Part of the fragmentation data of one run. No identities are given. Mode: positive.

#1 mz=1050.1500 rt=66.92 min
• 445.395, 2
• 524.690, 54
• 525.675, 100
• 526.653, 46
• 527.299, 2

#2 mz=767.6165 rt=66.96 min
• 457.495, 6
• 459.359, 5
• 483.513, 6
• 513.564, 14
• 539.496, 12
• 626.739, 6
• 636.946, 11
• 650.877, 7
• 693.716, 13
• 709.848, 12
• 710.813, 10
• 711.711, 71
• 723.968, 7
• 724.733, 10
• 732.953, 5
• 748.881, 26
• 749.789, 100
• 750.819, 14

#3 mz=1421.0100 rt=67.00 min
• 384.965, 36
• 417.141, 36
• 547.613, 44
• 575.951, 43
• 816.755, 66
• 817.707, 32
• 855.313, 23
• 872.808, 74
• 877.523, 40
• 882.755, 44
• 976.056, 24
• 1045.412, 29
• 1165.342, 56
• 1222.346, 69
• 1312.166, 39
• 1315.019, 95
• 1402.248, 30
• 1403.623, 100

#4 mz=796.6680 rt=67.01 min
• 183.998, 14
• 419.338, 8
• 475.430, 15
• 523.471, 8
• 655.807, 38
• 666.041, 11
• 684.799, 8
• 709.730, 16
• 737.682, 18
• 740.827, 21
• 747.584, 16
• 749.679, 7
• 760.922, 8
• 761.907, 8
• 763.678, 58
• 778.038, 17
• 778.929, 100
• 779.796, 24

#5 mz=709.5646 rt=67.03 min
• 127.075, 5
• 482.455, 2
• 541.379, 11
• 542.382, 15
• 597.441, 37
• 598.444, 65
• 653.503, 43
• 654.507, 100

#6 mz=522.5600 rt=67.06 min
• 272.321, 100
• 300.366, 94

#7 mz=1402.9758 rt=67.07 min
• 633.540, 52
• 801.642, 65
• 802.567, 42
• 841.884, 67
• 843.451, 65
• 851.653, 49
• 854.655, 72
• 954.736, 86
• 1057.106, 49
• 1091.238, 40
• 1115.081, 43
• 1249.249, 42
• 1288.920, 75
• 1348.198, 44
• 1368.148, 40
• 1372.343, 45
• 1385.508, 64
• 1386.397, 100

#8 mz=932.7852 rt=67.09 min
• 577.703, 41
• 603.641, 27
• 615.681, 22
• 631.641, 24
• 633.632, 29
• 641.657, 13
• 659.735, 14
• 873.044, 13
• 874.260, 9
• 875.087, 23
• 876.975, 8
• 879.977, 37
• 881.944, 62
• 897.206, 20
• 898.002, 100
• 914.026, 19
• 914.959, 94
• 915.988, 31

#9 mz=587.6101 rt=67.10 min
• 123.062, 3
• 149.092, 3
• 165.094, 3
• 167.178, 8
• 177.122, 4
• 191.212, 8
• 205.115, 3
• 233.248, 3
• 305.296, 3
• 419.452, 4
• 503.561, 5
• 529.658, 9
• 530.628, 4
• 531.582, 6
• 551.683, 8
• 568.679, 5
• 569.673, 100
• 570.725, 8

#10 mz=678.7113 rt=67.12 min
• 366.422, 5
• 642.879, 3
• 659.870, 3
• 660.842, 100
• 661.861, 21

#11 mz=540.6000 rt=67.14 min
• 521.810, 100
• 522.806, 10

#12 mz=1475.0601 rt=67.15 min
• 575.615, 20
• 576.692, 6
• 599.160, 5
• 603.681, 18
• 604.681, 9
• 773.708, 5
• 853.558, 54
• 854.584, 41
• 871.569, 90
• 872.617, 62
• 873.767, 6
• 874.679, 6
• 881.617, 59
• 882.597, 61
• 899.605, 100
• 900.618, 93
• 1192.936, 5
• 1457.250, 10

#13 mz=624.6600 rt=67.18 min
• 95.085, 1
• 267.267, 8
• 268.271, 10
• 269.274, 3
• 282.278, 2
• 296.329, 2
• 300.289, 3
• 300.325, 2
• 323.330, 7
• 324.333, 13
• 325.336, 7
• 328.320, 1
• 340.357, 2
• 352.393, 2
• 356.388, 2
• 368.388, 9
• 606.663, 2
• 624.665, 100

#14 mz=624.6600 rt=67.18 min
• 267.302, 30
• 268.264, 37
• 269.282, 12
• 296.342, 8
• 300.335, 27
• 301.325, 10
• 323.348, 36
• 324.350, 66
• 325.345, 30
• 340.396, 23
• 352.418, 7
• 356.433, 17
• 357.443, 9
• 368.432, 100
• 588.751, 19
• 605.773, 8
• 606.747, 53
• 607.693, 7

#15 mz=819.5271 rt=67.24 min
• 184.062, 9
• 322.079, 15
• 445.532, 59
• 463.495, 100
• 633.779, 3
• 634.691, 12
• 664.642, 2
• 699.887, 2
• 759.854, 3
• 761.002, 2
• 763.797, 3
• 801.075, 10
• 801.961, 13
• 802.700, 15

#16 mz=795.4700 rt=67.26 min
• 340.091, 6
• 403.476, 42
• 421.478, 100
• 654.770, 4
• 655.709, 5
• 669.748, 5
• 683.760, 4
• 711.940, 6
• 735.838, 8
• 736.756, 6
• 737.749, 8
• 738.821, 8
• 739.793, 61
• 750.025, 4
• 752.033, 4
• 776.939, 21
• 777.903, 87
• 778.795, 18

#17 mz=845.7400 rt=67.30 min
• 184.081, 100
• 185.072, 6
• 589.599, 6
• 659.969, 7
• 660.748, 45
• 661.640, 2
• 704.799, 11
• 786.084, 3
• 787.944, 3
• 826.977, 6
• 827.939, 39
• 828.990, 3

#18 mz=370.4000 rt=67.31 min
• 159.205, 5
• 161.140, 17
• 175.197, 9
• 189.212, 10
• 195.062, 33
• 234.150, 13
• 244.270, 12
• 258.265, 11
• 260.317, 7
• 269.031, 12
• 287.258, 11
• 288.327, 20
• 295.162, 32
• 301.177, 8
• 311.032, 24
• 328.277, 9
• 329.073, 100
• 353.287, 60

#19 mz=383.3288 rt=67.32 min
• 135.116, 4
• 157.127, 11
• 163.118, 5
• 203.228, 5
• 215.210, 4
• 239.160, 4
• 243.169, 5
• 247.208, 15
• 253.307, 6
• 271.226, 6
• 281.305, 5
• 303.313, 4
• 323.213, 10
• 324.274, 5
• 325.334, 5
• 327.074, 21
• 347.272, 7
• 365.309, 100

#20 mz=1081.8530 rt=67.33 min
• 473.534, 13
• 479.420, 22
• 506.512, 11
• 520.479, 12
• 539.463, 16
• 605.761, 14
• 669.546, 21
• 781.675, 39
• 893.143, 11
• 1008.116, 15
• 1021.294, 11
• 1022.094, 31
• 1023.184, 12
• 1050.123, 51
• 1063.085, 54
• 1064.123, 100
• 1065.178, 20
• 1069.312, 13

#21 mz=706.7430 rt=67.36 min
• 184.048, 28
• 184.905, 4
• 580.306, 5
• 594.669, 3
• 606.679, 3
• 614.772, 4
• 643.834, 3
• 646.815, 5
• 647.747, 3
• 648.779, 30
• 650.692, 6
• 660.822, 6
• 662.778, 3
• 670.769, 6
• 671.831, 6
• 687.871, 17
• 688.843, 100
• 689.785, 53

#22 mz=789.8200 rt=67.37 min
• 184.051, 100
• 185.027, 19
• 491.578, 12
• 492.545, 27
• 517.582, 11
• 518.552, 10
• 520.520, 13
• 546.559, 23
• 553.732, 19
• 574.629, 14
• 603.685, 11
• 604.667, 62
• 729.915, 10
• 731.821, 11
• 733.751, 18
• 771.014, 26
• 771.901, 85
• 772.785, 65

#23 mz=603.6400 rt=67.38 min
• 135.136, 7
• 149.129, 6
• 163.188, 6
• 165.170, 8
• 247.306, 21
• 265.313, 100
• 265.956, 7
• 321.361, 25
• 477.695, 5
• 519.746, 6
• 529.718, 21
• 545.677, 9
• 547.725, 8
• 561.722, 7
• 567.761, 8
• 584.887, 8
• 585.737, 89
• 586.705, 10

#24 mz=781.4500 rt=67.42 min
• 340.060, 11
• 390.361, 9
• 391.429, 5
• 392.424, 3
• 407.431, 100
• 634.863, 4
• 635.916, 4
• 656.825, 3
• 721.649, 15
• 722.686, 7
• 723.757, 4
• 724.774, 10
• 725.802, 12
• 745.954, 7
• 746.902, 4
• 762.858, 21
• 763.864, 42
• 764.598, 25

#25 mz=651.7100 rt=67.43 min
• 203.239, 5
• 231.197, 28
• 273.294, 16
• 295.341, 9
• 323.382, 23
• 324.389, 17
• 356.424, 9
• 369.424, 16
• 564.704, 26
• 591.829, 5
• 595.706, 5
• 604.759, 5
• 605.787, 13
• 616.893, 5
• 621.923, 6
• 632.891, 35
• 633.783, 100
• 634.763, 43

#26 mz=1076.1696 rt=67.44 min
• 296.330, 6
• 524.575, 65
• 525.578, 4
• 538.590, 100
• 550.591, 2
• 551.593, 5
• 552.606, 66

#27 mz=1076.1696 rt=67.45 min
• 524.672, 67
• 525.639, 7
• 526.683, 3
• 538.677, 100
• 539.325, 4
• 550.703, 3
• 551.747, 6
• 552.683, 70
• 553.424, 3

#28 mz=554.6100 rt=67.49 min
• 535.908, 100
• 537.009, 3

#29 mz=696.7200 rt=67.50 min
• 352.409, 11
• 368.419, 6
• 397.444, 7
• 424.477, 12
• 425.481, 5
• 454.521, 100
• 455.245, 5
• 468.546, 15
• 482.568, 4
• 565.729, 4
• 636.771, 4
• 640.593, 6
• 660.817, 5
• 661.790, 5
• 662.824, 8
• 677.747, 16
• 678.832, 94
• 679.765, 7

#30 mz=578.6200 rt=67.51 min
• 239.285, 8
• 265.236, 14
• 266.271, 9
• 272.268, 21
• 284.319, 9
• 300.343, 46
• 310.347, 9
• 312.336, 11
• 322.361, 12
• 328.380, 42
• 356.410, 33
• 520.624, 9
• 521.603, 8
• 535.672, 8
• 543.777, 8
• 559.689, 40
• 560.684, 100
• 561.685, 28

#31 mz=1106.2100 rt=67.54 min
• 296.330, 3
• 297.334, 2
• 552.606, 46
• 553.609, 100
• 554.612, 46

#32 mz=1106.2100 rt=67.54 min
• 552.860, 55
• 553.767, 100
• 554.686, 50
• 555.524, 3

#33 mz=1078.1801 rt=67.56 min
• 524.723, 60
• 525.699, 93
• 526.672, 36
• 538.706, 2
• 539.756, 3
• 552.749, 61
• 553.724, 100
• 554.716, 43

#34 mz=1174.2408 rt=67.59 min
• 243.765, 2
• 267.267, 40
• 296.331, 5
• 323.330, 40
• 534.577, 3
• 552.605, 65
• 570.685, 2
• 622.690, 100
• 711.677, 3
• 910.875, 2
• 953.377, 2
• 1011.514, 2
• 1012.533, 2

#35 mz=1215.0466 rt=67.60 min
• 550.856, 38
• 562.648, 29
• 598.696, 30
• 603.858, 29
• 612.582, 85
• 621.351, 33
• 628.582, 75
• 630.427, 35
• 635.492, 35
• 653.612, 53
• 663.137, 35
• 682.678, 31
• 774.943, 29
• 879.530, 40
• 1126.883, 33
• 1155.029, 46
• 1196.905, 100
• 1197.554, 36

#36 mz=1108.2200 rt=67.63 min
• 296.331, 2
• 297.335, 3
• 298.339, 2
• 552.605, 16
• 553.609, 68
• 554.613, 100
• 555.616, 65
• 556.618, 15

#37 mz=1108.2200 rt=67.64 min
• 552.726, 15
• 553.726, 68
• 554.713, 100
• 555.692, 68
• 556.680, 19

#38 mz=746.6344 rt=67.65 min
• 184.067, 13
• 552.756, 100
• 553.720, 3
• 605.683, 36
• 727.917, 4
• 728.893, 14
• 729.860, 3

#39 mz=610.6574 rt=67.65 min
• 149.044, 16
• 221.084, 24
• 239.094, 15
• 270.279, 7
• 281.050, 11
• 285.009, 27
• 296.330, 5
• 298.310, 7
• 299.061, 21
• 326.342, 7
• 354.372, 7
• 355.069, 100
• 356.069, 13
• 415.037, 10
• 418.993, 6
• 582.642, 5
• 591.667, 11
• 592.634, 8

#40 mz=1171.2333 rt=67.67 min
• 544.682, 19
• 554.967, 17
• 557.603, 18
• 559.582, 13
• 583.595, 14
• 584.544, 33
• 610.616, 32
• 611.599, 28
• 616.623, 13
• 618.673, 21
• 619.666, 25
• 633.705, 13
• 846.922, 17
• 937.419, 18
• 1058.163, 16
• 1097.116, 20
• 1153.284, 100
• 1154.270, 31

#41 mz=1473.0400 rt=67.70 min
• 708.762, 13
• 851.589, 15
• 853.742, 34
• 854.780, 17
• 869.789, 20
• 870.709, 20
• 871.625, 100
• 877.657, 25
• 878.665, 19
• 879.903, 28
• 880.658, 18
• 881.601, 22
• 896.694, 13
• 897.781, 25
• 898.806, 37
• 899.753, 48
• 903.574, 18
• 1215.814, 40

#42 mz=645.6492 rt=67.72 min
• 379.384, 8
• 393.393, 9
• 407.418, 9
• 421.473, 10
• 435.462, 11
• 449.490, 7
• 463.515, 11
• 477.513, 9
• 491.543, 11
• 505.607, 10
• 519.611, 10
• 533.619, 8
• 547.592, 9
• 561.640, 12
• 575.658, 7
• 609.709, 12
• 627.121, 8
• 627.774, 100

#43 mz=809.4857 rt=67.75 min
• 319.263, 2
• 339.996, 15
• 417.452, 45
• 435.484, 100
• 749.640, 6
• 750.709, 8
• 753.703, 3
• 790.791, 4
• 791.936, 12
• 792.671, 15

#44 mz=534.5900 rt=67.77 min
• 534.995, 100

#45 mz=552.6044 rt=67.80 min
• 297.372, 6
• 534.740, 100
• 535.744, 34

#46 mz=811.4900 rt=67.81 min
• 184.225, 3
• 340.097, 12
• 341.083, 8
• 342.094, 12
• 420.307, 4
• 434.928, 13
• 436.536, 58
• 437.531, 100
• 629.038, 3
• 630.797, 3
• 751.603, 16
• 752.709, 16
• 753.818, 3
• 754.841, 6
• 755.887, 5
• 792.875, 20
• 793.970, 45
• 794.666, 33

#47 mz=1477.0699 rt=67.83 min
• 601.720, 45
• 602.729, 23
• 849.665, 26
• 850.803, 30
• 855.627, 56
• 856.553, 36
• 873.663, 55
• 874.586, 100
• 875.782, 75
• 876.729, 87
• 877.598, 27
• 882.683, 26
• 883.686, 27
• 899.726, 45
• 900.703, 60
• 901.708, 63
• 902.683, 42
• 903.690, 50

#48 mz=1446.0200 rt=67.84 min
• 553.862, 4
• 575.634, 11
• 609.803, 4
• 825.499, 7
• 844.027, 12
• 853.651, 64
• 868.666, 7
• 869.760, 4
• 871.680, 100
• 872.735, 4
• 881.661, 10
• 885.739, 4
• 899.735, 13
• 926.348, 5
• 1205.916, 6
• 1263.640, 6
• 1409.932, 3
• 1427.848, 12

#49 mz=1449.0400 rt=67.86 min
• 602.760, 35
• 604.622, 29
• 827.568, 31
• 843.516, 29
• 848.686, 100
• 849.694, 30
• 853.664, 40
• 855.703, 48
• 862.604, 40
• 870.578, 30
• 871.763, 50
• 873.782, 68
• 874.706, 47
• 876.714, 31
• 887.970, 38
• 1092.675, 30
• 1111.113, 26
• 1336.831, 41

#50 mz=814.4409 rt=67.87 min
• 184.056, 100
• 392.358, 27
• 451.516, 12
• 519.594, 16
• 521.656, 30
• 543.632, 16
• 545.591, 16
• 547.654, 12
• 569.511, 11
• 573.714, 15
• 599.748, 11
• 629.745, 45
• 754.851, 9
• 756.956, 9
• 780.026, 10
• 796.010, 73
• 796.874, 65
• 797.914, 66

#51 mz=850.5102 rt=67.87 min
• 550.724, 13
• 551.678, 15
• 576.506, 100
• 665.710, 9
• 678.666, 9
• 709.833, 11
• 751.894, 15
• 763.434, 12
• 791.810, 30
• 792.840, 17
• 793.889, 21
• 794.866, 50
• 806.770, 10
• 807.811, 13
• 815.834, 17
• 832.068, 45
• 832.997, 61
• 833.978, 15

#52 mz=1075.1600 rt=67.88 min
• 184.073, 7
• 227.822, 4
• 272.296, 5
• 283.350, 4
• 303.148, 4
• 360.894, 4
• 487.364, 100
• 488.368, 72
• 522.561, 28
• 523.562, 30
• 530.416, 4
• 545.851, 4
• 552.605, 25
• 553.607, 29
• 571.368, 4
• 836.426, 4
• 865.027, 4
• 902.605, 4

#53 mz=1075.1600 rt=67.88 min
• 487.410, 100
• 488.392, 73
• 489.488, 7
• 514.468, 7
• 522.590, 39
• 523.600, 49
• 524.600, 11
• 525.640, 15
• 550.717, 16
• 551.575, 8
• 552.712, 37
• 553.729, 36
• 583.521, 6
• 736.831, 5
• 998.045, 12
• 1027.888, 36
• 1057.023, 26
• 1058.066, 8

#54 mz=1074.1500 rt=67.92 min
• 389.461, 13
• 471.562, 5
• 487.436, 100
• 488.432, 14
• 512.458, 5
• 522.648, 42
• 524.732, 6
• 550.884, 9
• 552.750, 30
• 602.622, 5
• 629.651, 5
• 735.610, 3
• 909.875, 3
• 985.979, 4
• 1015.989, 4
• 1056.171, 12
• 1057.097, 6
• 1058.030, 3

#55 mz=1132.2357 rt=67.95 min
• 106.906, 7
• 172.209, 5
• 248.992, 5
• 259.066, 6
• 282.719, 5
• 300.325, 7
• 342.056, 5
• 374.341, 6
• 437.784, 5
• 535.597, 8
• 552.605, 85
• 553.609, 79
• 580.637, 90
• 581.640, 100
• 778.891, 5
• 785.231, 5
• 870.281, 6
• 1010.767, 5

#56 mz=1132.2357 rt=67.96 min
• 552.752, 71
• 553.753, 75
• 554.747, 4
• 579.856, 2
• 580.771, 94
• 581.754, 100
• 1115.229, 3

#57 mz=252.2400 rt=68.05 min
• 113.097, 3
• 138.061, 25
• 140.114, 19
• 153.105, 29
• 155.113, 5
• 180.145, 100
• 195.156, 10

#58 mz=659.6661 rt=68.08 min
• 267.266, 7
• 309.243, 7
• 323.320, 8
• 351.327, 10
• 365.286, 9
• 407.461, 9
• 421.461, 8
• 435.408, 9
• 463.510, 7
• 491.473, 8
• 505.556, 7
• 533.589, 8
• 575.619, 7
• 601.740, 10
• 603.682, 11
• 623.674, 11
• 640.836, 9
• 641.764, 100

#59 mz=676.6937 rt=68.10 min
• 293.284, 5
• 321.374, 4
• 336.379, 3
• 352.360, 4
• 364.411, 6
• 616.714, 3
• 618.706, 5
• 620.698, 9
• 634.761, 3
• 640.759, 5
• 641.777, 11
• 643.994, 3
• 644.832, 7
• 646.777, 3
• 648.873, 5
• 657.911, 5
• 658.811, 95
• 659.772, 100

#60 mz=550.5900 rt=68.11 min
• 549.452, 1
• 549.570, 26
• 549.639, 8
• 550.452, 1
• 550.565, 37
• 550.636, 100

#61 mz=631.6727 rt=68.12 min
• 151.158, 5
• 193.238, 4
• 265.260, 3
• 379.348, 5
• 407.352, 4
• 477.576, 3
• 505.495, 4
• 518.593, 5
• 519.580, 4
• 571.639, 4
• 573.582, 7
• 575.738, 4
• 589.610, 4
• 595.648, 6
• 599.819, 5
• 603.712, 3
• 613.650, 100
• 614.658, 8

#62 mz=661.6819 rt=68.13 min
• 284.301, 5
• 340.410, 3
• 364.387, 2
• 534.778, 2
• 591.825, 2
• 602.832, 4
• 604.779, 7
• 605.675, 2
• 606.846, 8
• 607.534, 4
• 620.814, 3
• 626.760, 11
• 627.946, 5
• 630.909, 3
• 632.899, 3
• 634.797, 6
• 644.764, 100
• 645.754, 28

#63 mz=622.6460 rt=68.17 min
• 95.085, 3
• 109.101, 3
• 267.267, 100
• 282.315, 6
• 295.299, 5
• 296.331, 2
• 298.310, 2
• 300.325, 9
• 323.330, 91
• 338.377, 4
• 352.393, 6
• 356.387, 8
• 534.596, 3
• 538.591, 2
• 594.646, 4
• 604.635, 17
• 622.638, 55

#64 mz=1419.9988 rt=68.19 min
• 574.847, 35
• 698.711, 41
• 810.851, 29
• 818.827, 36
• 828.593, 58
• 847.000, 30
• 847.741, 27
• 856.487, 26
• 872.625, 64
• 1108.964, 49
• 1143.564, 29
• 1149.113, 38
• 1217.052, 26
• 1298.343, 33
• 1332.363, 28
• 1345.404, 50
• 1403.244, 100
• 1403.885, 29

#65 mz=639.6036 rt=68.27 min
• 145.040, 7
• 155.140, 4
• 158.113, 7
• 173.048, 28
• 201.105, 100
• 201.868, 6
• 217.188, 3
• 219.127, 9
• 243.147, 6
• 436.510, 5
• 579.743, 2
• 583.766, 3
• 604.014, 3
• 604.792, 7
• 620.703, 16
• 621.725, 47
• 622.735, 13

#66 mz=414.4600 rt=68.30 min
• 358.428, 100
• 359.332, 3

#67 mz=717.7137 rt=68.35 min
• 377.413, 2
• 393.447, 2
• 449.548, 2
• 576.671, 9
• 643.898, 2
• 657.807, 5
• 658.783, 3
• 659.788, 6
• 660.724, 10
• 661.721, 100
• 662.771, 4
• 671.900, 7
• 681.820, 8
• 685.796, 3
• 687.825, 2
• 698.887, 16
• 699.828, 68
• 700.799, 7

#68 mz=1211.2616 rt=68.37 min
• 528.544, 8
• 597.603, 7
• 600.666, 10
• 607.602, 8
• 608.516, 13
• 609.719, 19
• 623.587, 25
• 624.693, 55
• 626.794, 8
• 638.758, 8
• 649.941, 13
• 872.961, 7
• 1011.220, 11
• 1168.288, 8
• 1179.150, 11
• 1193.284, 56
• 1194.293, 10
• 1211.256, 100

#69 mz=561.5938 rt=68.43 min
• 123.101, 9
• 151.106, 9
• 165.139, 11
• 292.328, 11
• 295.345, 8
• 306.343, 12
• 323.358, 9
• 337.387, 11
• 339.409, 19
• 351.400, 11
• 365.416, 12
• 379.439, 11
• 393.424, 14
• 407.495, 14
• 421.513, 14
• 435.500, 16
• 542.675, 10
• 543.692, 100

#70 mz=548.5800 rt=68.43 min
• 237.263, 6
• 266.294, 7
• 280.297, 11
• 282.338, 6
• 296.331, 7
• 298.313, 100
• 308.312, 37
• 310.334, 32
• 408.492, 8
• 422.489, 10
• 450.538, 21
• 478.543, 24
• 492.580, 17
• 504.679, 8
• 520.512, 13
• 529.670, 25
• 530.644, 51
• 531.556, 10

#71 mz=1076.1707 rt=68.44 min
• 268.299, 2
• 296.330, 7
• 297.334, 2
• 487.365, 2
• 524.575, 95
• 525.579, 88
• 552.606, 96
• 553.609, 100

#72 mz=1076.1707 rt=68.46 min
• 524.713, 88
• 525.718, 61
• 552.758, 100
• 553.719, 72
• 554.495, 3

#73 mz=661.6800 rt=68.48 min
• 293.313, 2
• 338.368, 3
• 366.433, 4
• 394.455, 2
• 409.493, 2
• 577.666, 4
• 585.853, 3
• 587.688, 3
• 601.846, 3
• 603.750, 5
• 604.851, 6
• 605.673, 22
• 619.811, 4
• 625.839, 19
• 631.908, 2
• 642.907, 10
• 643.827, 100
• 644.771, 6

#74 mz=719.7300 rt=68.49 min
• 184.126, 5
• 525.765, 5
• 577.672, 4
• 578.653, 44
• 590.859, 3
• 645.843, 4
• 659.824, 8
• 660.926, 4
• 661.811, 16
• 662.771, 100
• 663.752, 53
• 683.859, 9
• 684.988, 3
• 689.845, 4
• 691.834, 5
• 700.914, 40
• 701.877, 83
• 702.803, 16

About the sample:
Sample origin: Homo sapiens
Instrument: LTQ Orbitrap Velos
Preparation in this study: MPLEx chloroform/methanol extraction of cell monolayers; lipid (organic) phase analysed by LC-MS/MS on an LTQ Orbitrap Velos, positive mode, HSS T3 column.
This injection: treatment: mock infection; material: primary human airway epithelial cells; time: 36 h; method: lipidomics LC-MS/MS positive mode, HSS T3 column, LTQ Orbitrap Velos
Study: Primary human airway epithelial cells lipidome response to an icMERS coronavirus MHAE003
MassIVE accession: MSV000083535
